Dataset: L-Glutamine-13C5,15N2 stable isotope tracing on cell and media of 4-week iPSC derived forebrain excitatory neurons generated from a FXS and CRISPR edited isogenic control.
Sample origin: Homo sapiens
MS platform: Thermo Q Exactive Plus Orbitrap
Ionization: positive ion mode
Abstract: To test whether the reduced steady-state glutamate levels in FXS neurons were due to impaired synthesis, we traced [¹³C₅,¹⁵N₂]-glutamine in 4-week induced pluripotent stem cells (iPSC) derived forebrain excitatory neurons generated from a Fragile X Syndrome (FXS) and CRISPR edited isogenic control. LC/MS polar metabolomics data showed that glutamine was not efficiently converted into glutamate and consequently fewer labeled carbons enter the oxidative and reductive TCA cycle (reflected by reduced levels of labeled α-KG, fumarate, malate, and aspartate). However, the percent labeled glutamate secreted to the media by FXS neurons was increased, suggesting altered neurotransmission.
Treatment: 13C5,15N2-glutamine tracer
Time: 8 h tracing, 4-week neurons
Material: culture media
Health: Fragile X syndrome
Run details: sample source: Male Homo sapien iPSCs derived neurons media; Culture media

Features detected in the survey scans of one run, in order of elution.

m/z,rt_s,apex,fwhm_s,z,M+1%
78.956,892,5.1e4,26,-,-
89.055,892,4.3e4,32,-,-
269.211,894,8.7e4,302,-,-
105.070,894,4.4e4,42,-,-
217.191,894,4.3e4,10,-,-
214.253,894,4.0e4,17,-,-
79.042,895,5.6e4,16,-,-
174.149,895,5.2e4,70,-,-
290.269,897,6.4e4,78,-,-
254.175,897,5.2e4,54,-,-
212.165,898,6.8e4,51,-,-
358.234,898,5.1e4,35,-,-
194.154,898,5.0e4,35,-,-
195.113,898,3.9e4,41,-,-
234.149,898,3.8e4,12,-,-
75.064,898,3.7e4,10,-,-
133.080,900,6.4e4,338,-,-
235.181,900,5.2e4,100,-,-
183.113,900,4.9e4,29,-,-
170.081,900,4.8e4,42,-,-
454.870,900,4.6e4,28,-,-
133.076,900,4.1e4,14,-,-
142.061,900,3.8e4,16,-,-
97.992,901,1.9e5,227,-,-
170.118,901,1.0e5,380,-,-
180.045,901,9.4e4,117,-,-
284.961,901,6.5e4,87,-,-
212.085,901,5.5e4,109,-,-
107.086,901,5.0e4,22,-,-
184.097,901,4.0e4,17,-,-
149.096,903,5.7e4,114,-,-
159.157,903,3.7e4,13,-,-
129.055,904,7.4e4,177,-,-
195.088,904,6.1e4,188,-,-
186.124,904,6.1e4,153,-,-
222.149,904,4.2e4,14,-,-
300.217,904,3.9e4,25,-,-
180.113,904,3.9e4,14,-,-
241.155,905,1.2e5,152,-,-
160.097,905,8.7e4,372,-,-
